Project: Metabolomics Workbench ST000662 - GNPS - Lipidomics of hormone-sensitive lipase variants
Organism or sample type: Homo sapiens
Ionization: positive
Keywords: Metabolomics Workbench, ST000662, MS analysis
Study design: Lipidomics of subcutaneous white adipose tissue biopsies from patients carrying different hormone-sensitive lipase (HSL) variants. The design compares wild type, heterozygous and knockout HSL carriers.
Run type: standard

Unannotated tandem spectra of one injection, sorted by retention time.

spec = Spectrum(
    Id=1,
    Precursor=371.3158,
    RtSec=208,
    Mz=[371.3145,355.0678,353.0437,329.0084,312.9834,310.9962,293.0019,268.9513,266.9981,259.1890,241.1807,232.9825,195.0358,184.8553,147.0651,134.9786,129.0557,118.9857,116.9692,111.0450,101.0598,59.0645],
    rel_int=[11,9,6,31,4,13,4,10,4,6,5,5,100,7,5,6,17,4,52,5,4,10]
)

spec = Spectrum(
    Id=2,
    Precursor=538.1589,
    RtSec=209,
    Mz=[538.1622,521.1357,461.0781,451.0886,446.9742,419.0328,417.0193,415.0001,401.0205,400.9845,388.9693,387.0061,386.9677,372.9895,348.9940,346.9896,344.9771,330.9788,328.9651,327.9667,326.9664,312.9513],
    rel_int=[36,25,26,6,6,26,15,73,44,100,7,13,44,15,9,6,12,7,48,10,75,9]
)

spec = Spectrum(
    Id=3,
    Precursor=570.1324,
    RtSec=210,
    Mz=[570.1346,553.1070,534.9658,507.9698,493.0500,491.0344,463.9476,462.9509,460.9520,451.0037,449.9921,448.9840,446.9725,444.9549,432.9938,390.9646,388.9642,386.9680,372.9531,358.9371,326.9644,73.0493],
    rel_int=[21,5,2,3,18,4,2,2,4,4,2,5,100,3,73,2,8,39,14,3,4,6]
)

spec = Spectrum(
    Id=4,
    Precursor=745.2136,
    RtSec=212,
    Mz=[745.2188,727.6975,727.0831,685.3844,685.2238,685.1379,685.0908,685.0544,683.9043,683.7469,683.1741,683.0653,683.0063,682.8865,639.0019,616.1660,461.9522,460.9568,356.0719,355.0681,195.0370,59.0643],
    rel_int=[100,5,6,5,6,4,5,6,5,6,4,4,4,3,6,5,6,4,5,6,8,13]
)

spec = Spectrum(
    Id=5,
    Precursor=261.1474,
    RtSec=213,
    Mz=[244.1900,244.1229,219.1194,219.0787,202.9187,201.0628,201.0420,201.0297,178.0603,177.0777,160.0350,160.0007,159.0335,158.9945,158.9051,148.0989,141.0054,140.0019,129.0574,99.9798,98.9768,59.0630],
    rel_int=[4,4,5,7,7,10,17,10,19,7,22,15,23,23,4,4,15,29,5,19,100,7]
)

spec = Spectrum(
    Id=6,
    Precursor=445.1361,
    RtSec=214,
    Mz=[445.1423,429.0904,428.3630,427.0074,386.9661,385.0500,384.9922,359.0289,343.0331,341.0186,328.9635,327.0023,326.9651,324.9847,314.9861,314.9507,312.9850,268.9800,251.1434,207.0321,195.0353,73.0484],
    rel_int=[18,10,63,10,12,10,9,9,31,73,21,75,100,13,13,12,10,43,12,9,14,8]
)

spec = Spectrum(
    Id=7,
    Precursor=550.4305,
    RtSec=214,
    Mz=[550.4292,533.4380,533.2699,509.2274,490.2516,473.1353,467.3726,460.9550,431.0910,403.9636,401.0118,400.9807,387.9679,386.9685,373.9869,372.9926,356.3511,344.9749,343.0180,340.9804,328.9679,326.9672],
    rel_int=[24,3,3,3,6,5,100,3,4,7,3,3,10,9,4,4,3,3,3,4,6,24]
)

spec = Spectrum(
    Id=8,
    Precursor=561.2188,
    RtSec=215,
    Mz=[561.2224,543.2091,501.1646,433.1030,391.0553,386.9697,373.0450,371.0316,346.9892,344.9771,330.9969,328.9804,326.9665,312.9868,111.1180],
    rel_int=[10,3,2,8,6,7,13,3,2,8,10,21,100,19,3]
)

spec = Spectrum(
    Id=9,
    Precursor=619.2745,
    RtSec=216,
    Mz=[619.2736,617.3546,602.4270,577.0700,560.1751,559.1981,559.1628,559.0789,558.9722,501.1512,460.9647,386.9689,374.0988,360.0703,359.0686,358.0697,357.0656,327.9705,326.9660,284.0551,269.9984,59.0639],
    rel_int=[100,1,2,1,2,1,1,1,1,1,1,2,1,1,2,4,4,1,2,2,1,30]
)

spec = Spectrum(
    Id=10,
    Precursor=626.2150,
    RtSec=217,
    Mz=[626.2176,609.1848,607.9728,549.1287,521.9515,507.0830,507.0315,489.0714,465.0353,461.9483,460.9514,447.0266,446.9724,422.9906,414.9408,404.9791,402.9632,388.9648,386.9690,386.9340],
    rel_int=[33,3,3,26,3,9,3,26,5,2,35,27,13,5,2,18,99,5,100,9]
)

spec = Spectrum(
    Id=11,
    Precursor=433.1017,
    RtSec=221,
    Mz=[433.1004,391.0537,386.9687,372.9926,370.9341,349.0091,344.9773,330.9991,328.9804,326.9653,312.9862,195.0365],
    rel_int=[5,4,13,3,3,3,5,5,7,100,17,4]
)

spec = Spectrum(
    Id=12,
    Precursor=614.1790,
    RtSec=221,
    Mz=[614.1790,579.1316,577.1287,460.9496,446.9686,445.1160,429.0882,371.1011,357.0883,355.0702,341.0172,297.0857,281.0512,266.9996,223.0628,207.0329,73.0492],
    rel_int=[76,2,9,3,2,4,22,37,3,100,13,3,18,16,14,3,2]
)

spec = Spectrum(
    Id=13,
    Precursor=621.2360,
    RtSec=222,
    Mz=[621.2360,619.4246,603.0399,603.0128,586.3396,574.2610,562.9724,561.1581,561.1028,556.2633,538.2621,526.9041,526.2371,526.2160,460.9451,434.0995,427.0134,327.9688,326.9604,324.9051,60.0742,59.0644],
    rel_int=[100,1,3,2,3,1,1,1,3,1,3,2,1,6,1,1,11,4,3,2,1,33]
)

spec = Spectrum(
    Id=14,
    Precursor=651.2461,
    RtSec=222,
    Mz=[651.2470,634.1690,633.1818,633.0505,615.2468,615.1677,605.0756,591.1777,591.1516,591.0457,591.0114,589.8744,566.1063,542.1443,520.9549,413.2678,386.9627,261.1054,259.0659,195.0353,59.0729,59.0622],
    rel_int=[100,4,4,16,4,22,3,5,9,7,3,7,5,3,4,3,2,9,2,7,7,21]
)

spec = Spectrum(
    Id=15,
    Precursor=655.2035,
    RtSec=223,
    Mz=[655.2112,638.2180,614.1813,595.1132,594.9426,594.8630,593.1588,578.1124,577.2346,577.1736,534.9653,520.9609,461.9496,460.9525,404.9607,403.9606,402.9677,389.9842,387.9665,386.9709,59.0720,59.0628],
    rel_int=[100,6,7,8,31,4,7,12,4,4,5,9,6,16,5,9,13,8,16,12,8,11]
)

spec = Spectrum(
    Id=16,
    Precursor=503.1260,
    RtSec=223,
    Mz=[503.1270,486.3797,468.3758,467.3742,461.0771,459.0622,443.0648,404.9764,388.9683,386.9684,372.9894,370.9364,328.9727,326.9652,314.2776,313.2743,312.9841,312.9506,298.9333,230.1472,229.1430,155.1053],
    rel_int=[15,3,100,4,4,4,12,5,2,98,13,13,3,9,22,14,4,8,5,8,12,3]
)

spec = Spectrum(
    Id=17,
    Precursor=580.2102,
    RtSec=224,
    Mz=[580.2086,563.1866,545.1683,503.1237,461.0769,459.0597,447.9611,443.0682,401.0195,400.9844,386.9683,372.9888,372.9548,370.9397,328.9645,326.9667,312.9867,312.9493,307.1215,298.9348,249.0780,194.9981],
    rel_int=[13,3,7,29,6,2,3,27,3,5,100,35,2,4,9,13,3,12,6,6,3,3]
)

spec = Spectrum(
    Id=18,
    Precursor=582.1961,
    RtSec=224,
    Mz=[582.1937,565.1718,547.1732,521.9481,509.0965,505.1199,491.0890,463.0747,449.0419,446.9705,445.0661,431.0301,404.9793,402.9654,388.9658,387.9691,386.9690,386.9307,374.9873,373.9871,328.9632,314.9463],
    rel_int=[16,6,3,4,4,19,6,7,13,6,18,7,3,21,44,7,100,4,17,4,4,3]
)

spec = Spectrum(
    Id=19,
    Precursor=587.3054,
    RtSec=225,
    Mz=[587.3030,570.0486,531.0827,521.9520,508.9900,507.9763,506.9727,463.9810,461.9508,460.9699,460.9593,449.9933,447.9677,447.9299,446.9743,440.3442,393.2953,393.2146,393.0347,196.0399,195.0347,59.0639],
    rel_int=[100,6,5,18,5,16,3,16,15,4,3,5,6,8,3,4,3,4,7,11,33,30]
)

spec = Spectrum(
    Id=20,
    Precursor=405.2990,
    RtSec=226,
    Mz=[405.3006,388.9255,386.9816,386.9661,345.0030,344.9798,343.0009,328.9619,326.9664,325.9475,323.2284,322.2065,322.1812,279.1574,275.1633,268.9985,211.1552,195.0354,149.0234,116.9678,113.1322,71.0876],
    rel_int=[53,9,4,16,4,20,6,9,100,4,8,9,6,6,6,5,6,24,29,6,6,9]
)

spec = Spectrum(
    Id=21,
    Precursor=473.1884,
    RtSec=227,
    Mz=[473.1864,456.2728,413.1301,412.9586,408.9857,400.9861,390.9715,371.0816,329.0405,328.9644,326.9666,314.9829,304.9974,286.9897,280.9516,279.0943,269.9802,268.9786,237.0843,201.0455,195.0349,116.9691],
    rel_int=[13,5,15,8,6,6,21,15,8,12,14,7,7,38,7,51,10,90,29,6,100,22]
)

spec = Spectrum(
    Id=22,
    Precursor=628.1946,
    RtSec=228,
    Mz=[628.1936,611.1666,593.1557,460.9513,446.9716,445.1198,429.0887,389.1111,371.1015,355.0707,341.0183,297.0823,281.0511,266.9993,241.0738,223.0636,207.0320,73.0493],
    rel_int=[45,7,10,2,5,33,19,3,100,98,21,11,23,23,4,31,7,3]
)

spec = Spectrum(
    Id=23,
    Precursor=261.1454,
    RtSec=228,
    Mz=[243.1941,226.1736,219.1121,219.0880,219.0723,201.1242,201.0512,201.0231,200.0584,178.0597,177.0758,161.0380,160.0366,159.9984,159.0330,158.9971,141.0056,140.0025,129.0572,99.9814,98.9756,59.0641],
    rel_int=[10,11,18,7,7,7,32,12,19,9,7,6,34,19,10,24,23,44,6,31,100,8]
)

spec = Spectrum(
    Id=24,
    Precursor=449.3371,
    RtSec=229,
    Mz=[449.3374,404.9708,402.9660,389.0147,388.9681,386.9684,370.9409,345.0088,328.9678,326.9676,195.0355,59.0638],
    rel_int=[72,2,4,2,6,16,5,2,5,6,3,100]
)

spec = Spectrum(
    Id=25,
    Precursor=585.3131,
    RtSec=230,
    Mz=[585.3160,520.9504,461.9905,448.0069,389.9666,388.9639,387.9678,195.0356,134.9795,116.9684],
    rel_int=[16,3,6,2,6,2,2,100,3,9]
)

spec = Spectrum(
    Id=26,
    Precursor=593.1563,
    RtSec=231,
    Mz=[593.1572,577.1330,520.9595,473.0257,460.1158,446.9789,415.0311,402.9585,400.9839,400.0695,400.0611,386.9724,371.1006,355.0699,327.9650,326.9619,281.0553,266.9981,221.0858,195.0352,147.0632,73.0495],
    rel_int=[33,7,5,5,9,5,8,4,8,5,4,9,8,100,18,16,10,21,12,14,4,4]
)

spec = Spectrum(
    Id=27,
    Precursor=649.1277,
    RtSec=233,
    Mz=[649.1200,647.0651,631.1710,631.0566,630.9882,621.1771,620.1743,616.1796,616.1674,605.1069,588.8899,587.1649,570.8588,547.1451,544.8444,525.9598,511.9712,465.9468,413.2709,397.3231,259.0692,259.0592],
    rel_int=[100,3,8,2,6,6,11,2,4,3,2,2,2,3,3,7,6,3,5,11,3,4]
)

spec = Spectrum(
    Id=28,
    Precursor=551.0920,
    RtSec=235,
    Mz=[551.0915,534.9727,491.3947,491.0338,474.1178,460.9518,446.9722,431.2507,428.9424,408.0515,402.0219,400.9926,390.0416,389.0351,386.9717,347.9899,346.9910,345.9807,329.9819,328.9809,327.9673,326.9669],
    rel_int=[10,12,7,17,13,54,78,8,7,12,15,8,11,7,17,16,10,13,16,8,100,48]
)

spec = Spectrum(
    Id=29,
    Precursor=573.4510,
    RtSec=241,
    Mz=[573.4434,513.1489,468.3838,441.9849,426.3310,388.9747,386.9684,386.9395,365.7819,364.8235,326.9682,299.1470,253.9808,252.9830,195.0358,187.0967,125.0970,59.0643],
    rel_int=[100,10,1,2,10,3,6,4,2,3,2,1,1,2,24,1,2,31]
)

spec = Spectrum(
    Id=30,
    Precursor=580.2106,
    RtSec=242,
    Mz=[580.2113,563.1846,503.1811,435.0621,417.0535,414.9994,401.0756,401.0214,400.9862,388.9711,387.9688,386.9692,375.0076,372.9904,370.9395,359.0306,330.9605,326.9656,312.9503,298.9354,268.9781,111.1182],
    rel_int=[15,13,7,34,4,5,4,4,8,4,3,87,19,100,6,7,3,42,23,9,4,3]
)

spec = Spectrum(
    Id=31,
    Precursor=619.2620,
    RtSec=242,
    Mz=[619.2696,560.1722,559.1075,523.9403,517.0500,491.1397,460.9537,449.0939,431.0966,404.9873,402.9686,389.0401,386.9648,371.0278,365.0008,346.9926,344.9751,328.9867,327.9641,326.9661,195.0364,97.1030],
    rel_int=[66,21,10,15,4,34,18,11,11,5,5,8,19,8,8,18,21,20,9,100,9,5]
)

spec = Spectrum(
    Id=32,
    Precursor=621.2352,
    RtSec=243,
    Mz=[621.2350,603.0241,556.2663,538.2520,526.2225,525.2310,501.1158,427.2916,427.0072,402.9675,392.0565,386.9787,386.9608,348.9905,345.9818,331.9996,329.9759,328.9647,327.9650,326.9676,324.9163,59.0642],
    rel_int=[100,6,3,3,6,3,3,2,9,2,3,3,3,2,3,2,2,10,7,8,3,33]
)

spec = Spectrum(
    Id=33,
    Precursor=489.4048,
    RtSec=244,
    Mz=[489.4039,487.8477,454.3607,431.3553,429.0802,429.0548,386.9700,377.1278,369.0959,344.9724,341.0223,328.9648,327.0130,326.9670,317.1096,312.9544,295.2162,295.1334,237.0833,195.0350,59.0764,59.0639],
    rel_int=[100,3,5,9,9,5,12,3,3,6,7,3,3,12,8,3,4,6,10,11,6,20]
)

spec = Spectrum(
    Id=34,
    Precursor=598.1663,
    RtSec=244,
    Mz=[598.1597,581.1353,563.0749,537.9470,521.1150,521.0798,479.0385,475.0037,461.0245,460.9909,460.9557,448.9744,447.0075,446.9701,416.9974,404.9699,402.9714,400.9834,388.9677,387.9666,386.9684,326.9656],
    rel_int=[23,13,13,11,8,20,8,91,51,24,13,8,8,9,12,16,13,11,62,11,100,11]
)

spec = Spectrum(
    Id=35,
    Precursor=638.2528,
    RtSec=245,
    Mz=[638.2549,603.5365,561.1684,519.1210,501.1116,459.0638,457.0487,446.9716,431.0336,406.9902,404.9766,402.9643,388.9852,386.9687,372.9530,370.9339,326.9706],
    rel_int=[15,2,27,5,26,13,3,4,3,2,3,8,4,100,2,2,2]
)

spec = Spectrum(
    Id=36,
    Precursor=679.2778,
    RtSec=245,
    Mz=[679.2814,677.1243,662.4564,661.1819,661.1384,657.9399,657.3752,635.1655,619.1741,619.1390,618.1979,618.1731,617.1741,597.2070,575.0538,542.8933,485.1160,460.9449,386.9731,386.9453,195.0389,59.0637],
    rel_int=[100,2,9,1,3,8,2,5,28,1,2,5,8,6,1,2,5,1,4,1,2,23]
)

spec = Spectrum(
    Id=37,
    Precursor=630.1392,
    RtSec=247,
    Mz=[553.0875,553.0505,523.9507,522.9509,520.9530,508.9717,506.9727,492.9939,462.9457,460.9508,448.9677,448.9334,447.9684,446.9696,446.9353,432.9184,386.9669,373.0983,372.9521,371.0998,357.0691,355.0674],
    rel_int=[9,22,10,12,7,16,62,100,34,89,24,9,7,31,82,33,36,14,7,8,15,9]
)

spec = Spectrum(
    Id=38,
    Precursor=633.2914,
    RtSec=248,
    Mz=[633.2878,616.1778,615.1650,573.1783,573.1550,571.1779,560.1490,556.1578,556.0490,555.1442,509.9752,498.1493,495.9940,494.9955,483.1240,463.9463,462.9489,449.9706,449.9333,434.9222,389.9701,59.0641],
    rel_int=[100,19,12,2,4,24,4,4,4,6,6,17,5,2,2,5,3,3,6,2,3,27]
)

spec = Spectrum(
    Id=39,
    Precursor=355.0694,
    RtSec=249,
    Mz=[355.0691,338.3419,338.3057,338.2209,338.1643,295.2852,295.0072,277.0273,272.9781,267.0001,254.1773,250.9668,234.9870,234.8998,232.9579,229.0400,228.1415,195.0368,148.8869,102.0918,73.0492,59.0647],
    rel_int=[100,7,6,7,6,4,4,6,9,55,9,17,4,7,5,4,5,5,4,11,15,19]
)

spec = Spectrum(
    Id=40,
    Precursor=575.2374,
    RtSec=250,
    Mz=[575.2361,391.0540,373.0428,349.0071,344.9765,330.9993,328.9818,326.9663,312.9864],
    rel_int=[8,17,5,2,5,9,12,100,11]
)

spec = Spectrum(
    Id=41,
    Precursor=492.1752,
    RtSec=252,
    Mz=[492.1736,475.1486,415.0898,387.9702,373.0450,371.0298,344.9759,330.9970,328.9809,326.9658,312.9866],
    rel_int=[8,5,5,2,8,3,6,4,12,100,11]
)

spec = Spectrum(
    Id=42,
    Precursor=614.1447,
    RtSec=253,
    Mz=[614.1417,597.1125,579.1053,563.0714,555.1657,537.1112,535.0035,492.9948,477.0540,475.0042,462.9484,460.9510,446.9719,435.0065,432.9931,415.0377,402.9831,400.9843,386.9689,372.9539,326.9639,195.0356],
    rel_int=[51,14,41,18,16,14,34,14,13,13,15,51,30,13,74,13,16,17,100,31,13,41]
)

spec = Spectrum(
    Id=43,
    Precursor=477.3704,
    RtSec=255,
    Mz=[477.3690,460.2900,417.0187,400.9827,386.9673,346.9759,328.9644,327.9667,326.9664,314.9804,195.0354,59.0636],
    rel_int=[91,2,5,4,4,2,28,5,8,3,4,100]
)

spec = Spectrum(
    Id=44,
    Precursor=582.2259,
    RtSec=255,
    Mz=[582.2264,537.9560,521.9506,505.1413,461.0231,460.9523,445.0825,417.0130,415.0888,403.0368,401.0194,400.9856,388.9665,386.9695,373.0431,372.9901,344.9777,330.9996,328.9818,326.9661,312.9859,312.9515],
    rel_int=[19,5,8,26,14,5,18,4,7,22,74,56,4,46,10,9,7,5,13,100,14,7]
)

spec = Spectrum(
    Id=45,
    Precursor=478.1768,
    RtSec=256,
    Mz=[478.1794,461.1518,371.1020,355.0706,299.0633,297.0832,285.0096,281.0514,266.9993,265.0195,239.0948,225.0421,223.0634,221.0841,207.0319,73.0492],
    rel_int=[26,3,100,82,5,39,2,83,33,5,3,2,34,25,26,6]
)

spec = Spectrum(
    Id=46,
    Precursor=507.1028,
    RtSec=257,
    Mz=[489.0529,462.9707,460.9514,446.9703,446.9375,444.9192,434.1277,432.9196,404.9692,402.9839,402.9611,400.9810,388.9644,386.9668,328.9629,326.9735,281.0540,270.9794,267.0008,265.0193,207.0310,195.0357],
    rel_int=[6,7,100,43,23,11,6,6,6,8,21,15,9,34,18,7,26,6,10,9,16,25]
)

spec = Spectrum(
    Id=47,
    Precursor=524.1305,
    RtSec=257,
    Mz=[524.1331,507.9261,507.1079,506.0183,505.0790,489.0607,463.9524,461.9561,460.9580,447.0636,402.9999,400.9858,388.9817,386.9684,384.9547,372.9915,330.9633,326.9655,312.9521,281.0514,223.0661,147.0661],
    rel_int=[56,11,70,13,10,54,19,29,14,44,64,100,9,86,12,34,9,47,19,33,18,9]
)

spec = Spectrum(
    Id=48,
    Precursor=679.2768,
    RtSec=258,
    Mz=[679.2814,635.7610,635.1964,619.1817,619.1501,618.1897,537.0754,521.9573,485.1458,485.1223,485.0987,462.9388,431.0603,407.0288,386.9713,336.2559,327.9656,291.2321,59.0852,59.0643],
    rel_int=[100,2,1,11,6,2,2,1,1,5,1,1,2,2,1,1,2,1,2,14]
)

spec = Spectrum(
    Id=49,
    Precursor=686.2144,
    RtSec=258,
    Mz=[686.2169,609.1364,567.0838,567.0293,549.0769,536.9603,525.0390,520.9550,507.0325,506.9759,505.0061,464.9858,462.9651,460.9515,446.9738,404.9628,297.0482,270.9939,268.9800,255.0001,252.9832],
    rel_int=[41,13,6,2,25,3,2,43,15,11,3,5,8,100,60,3,2,2,5,2,6]
)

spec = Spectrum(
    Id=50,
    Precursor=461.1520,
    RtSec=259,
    Mz=[444.1778,401.0125,400.9857,386.9701,384.9551,384.1219,371.1011,370.9379,355.0704,340.9809,328.9648,326.9663,297.0812,281.0515,271.9932,269.9793,268.9776,266.9987,223.0633,221.0844,195.0362,73.0507],
    rel_int=[16,17,43,62,15,31,100,16,95,16,13,77,29,96,13,46,22,45,13,24,17,13]
)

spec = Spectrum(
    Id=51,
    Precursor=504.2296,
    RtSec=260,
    Mz=[504.2315,487.2031,445.1531,444.0591,434.0009,431.1408,427.1442,389.0936,387.9689,386.9701,371.0841,361.0634,347.0464,343.0506,329.0359,315.0188,311.0235,304.9993,301.0408,286.9881,268.9784,267.0002],
    rel_int=[22,9,5,6,4,30,10,10,13,7,7,5,9,6,6,5,4,24,14,42,100,18]
)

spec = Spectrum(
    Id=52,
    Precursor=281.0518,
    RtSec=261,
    Mz=[281.0520,265.0197,248.9887,239.1516,239.0933,221.1651,221.0840,207.0321,205.0159,202.9898,198.0860,197.1024,192.9805,191.0019,180.0762,179.0027,176.9837,151.0295,127.0843,113.0407,98.9770,73.0488],
    rel_int=[100,30,29,1,2,1,13,5,6,1,1,1,2,5,2,1,1,1,2,1,1,4]
)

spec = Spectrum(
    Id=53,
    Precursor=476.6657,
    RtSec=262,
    Mz=[475.0092,460.9454,417.0645,416.9948,414.9268,403.0820,400.9784,388.9644,386.9697,384.9609,372.9719,372.9337,371.0972,370.9505,330.9364,328.9632,327.9601,326.9708,313.9913,149.0231,73.0582,59.0680],
    rel_int=[29,38,17,61,17,17,41,15,100,21,16,16,16,16,15,51,38,24,15,29,21,45]
)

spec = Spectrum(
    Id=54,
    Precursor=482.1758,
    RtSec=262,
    Mz=[482.1754,465.1441,463.9488,441.2951,375.0969,374.0967,373.1006,359.0661,358.0701,357.0670,301.0818,300.0807,299.0804,285.0459,284.0518,283.0475,282.0513,270.9935,268.9964,225.0597,223.0833,209.0295],
    rel_int=[49,9,9,66,100,26,42,67,20,27,23,11,23,33,23,53,12,13,19,20,23,17]
)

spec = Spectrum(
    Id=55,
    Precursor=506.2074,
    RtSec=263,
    Mz=[506.2115,471.2290,460.9539,446.0948,429.1245,401.9924,401.0185,389.9896,389.9638,388.9832,387.9729,373.0847,345.0463,341.0191,327.9644,326.9646,270.9718,269.9789,268.9759,200.9340,195.0345,88.0765],
    rel_int=[100,28,13,25,21,57,16,15,17,24,13,38,29,67,44,31,30,19,25,13,34,19]
)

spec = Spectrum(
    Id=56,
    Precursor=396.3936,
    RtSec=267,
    Mz=[396.3931,379.3038,379.2617,379.2134,338.9600,338.2157,314.9849,295.2240,295.1938,295.1743,294.9640,261.1473,249.0732,232.9839,195.0337,149.0240,121.0296,119.0692,113.1331,101.0607,71.0885,59.0639],
    rel_int=[53,3,4,39,4,4,6,4,23,3,3,13,10,5,5,100,3,3,6,11,4,100]
)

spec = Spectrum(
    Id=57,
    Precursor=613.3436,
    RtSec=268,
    Mz=[613.3419,536.1091,490.0098,476.0022,461.9531,448.9942,401.9883,387.9682,195.0358,116.9679],
    rel_int=[18,2,2,5,3,2,3,2,100,8]
)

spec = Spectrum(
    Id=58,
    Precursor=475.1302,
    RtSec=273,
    Mz=[475.1310,458.9731,441.9845,433.0826,415.0708,415.0359,414.9990,414.9531,401.0218,400.9840,386.9671,344.9766,343.0326,341.0184,328.9641,327.9659,327.0014,326.9650,324.9854,256.9641,195.0350,73.0494],
    rel_int=[26,8,5,19,60,77,18,22,7,11,21,6,8,81,5,9,38,100,11,16,21,16]
)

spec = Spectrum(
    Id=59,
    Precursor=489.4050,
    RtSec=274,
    Mz=[489.4028,454.3555,431.3503,431.0983,431.0529,429.3737,429.2630,429.1557,429.0934,429.0551,429.0368,386.9661,369.1003,344.9890,341.0232,327.9770,326.9651,295.1997,237.0817,195.0351,116.9712,59.0637],
    rel_int=[100,2,7,2,3,1,2,2,2,2,2,5,1,4,2,1,11,2,5,4,1,31]
)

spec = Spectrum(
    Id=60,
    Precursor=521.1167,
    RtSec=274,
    Mz=[521.1176,518.9350,503.1095,489.0483,478.9632,475.0055,461.0226,460.9520,415.0375,400.9850,386.9707,341.0172,326.9676,299.0594,297.0820,281.0513,265.0179,225.0429,223.0634,207.0323,195.0347,147.0649],
    rel_int=[43,3,22,3,6,8,9,34,7,17,23,4,8,12,9,100,4,4,56,31,5,6]
)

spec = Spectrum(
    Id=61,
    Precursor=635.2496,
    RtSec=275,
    Mz=[635.2524,618.4226,618.1842,617.1625,591.0048,573.1952,557.1456,520.9513,509.3047,500.1538,460.9498,448.9919,441.9843,441.2975,402.9594,386.9753,383.3120,327.9663,326.9633,217.0175,195.0377,59.0635],
    rel_int=[100,7,5,10,4,6,6,10,6,7,10,4,4,90,5,5,15,7,3,47,6,30]
)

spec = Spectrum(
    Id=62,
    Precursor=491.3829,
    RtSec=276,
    Mz=[491.3877,431.0879,431.0728,431.0305,415.0382,400.9821,388.9866,386.9698,386.9289,384.9478,371.0263,370.9386,344.9742,328.9798,328.9636,327.9641,327.0004,326.9659,268.9863,195.0344,101.1107,59.0636],
    rel_int=[100,5,15,9,34,7,7,78,5,5,5,8,14,7,8,5,8,91,4,10,6,58]
)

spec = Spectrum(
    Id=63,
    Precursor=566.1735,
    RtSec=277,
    Mz=[566.1703,549.1293,503.1076,489.0909,447.0281,415.0363,404.9799,402.9646,400.9872,386.9700,386.9328,372.0583,371.0541,341.0167,330.0130,329.0081,326.9667,310.9981,281.0514,267.0342,196.0403,195.0356],
    rel_int=[40,8,19,40,11,17,11,54,6,53,7,100,48,9,9,11,10,6,37,6,14,25]
)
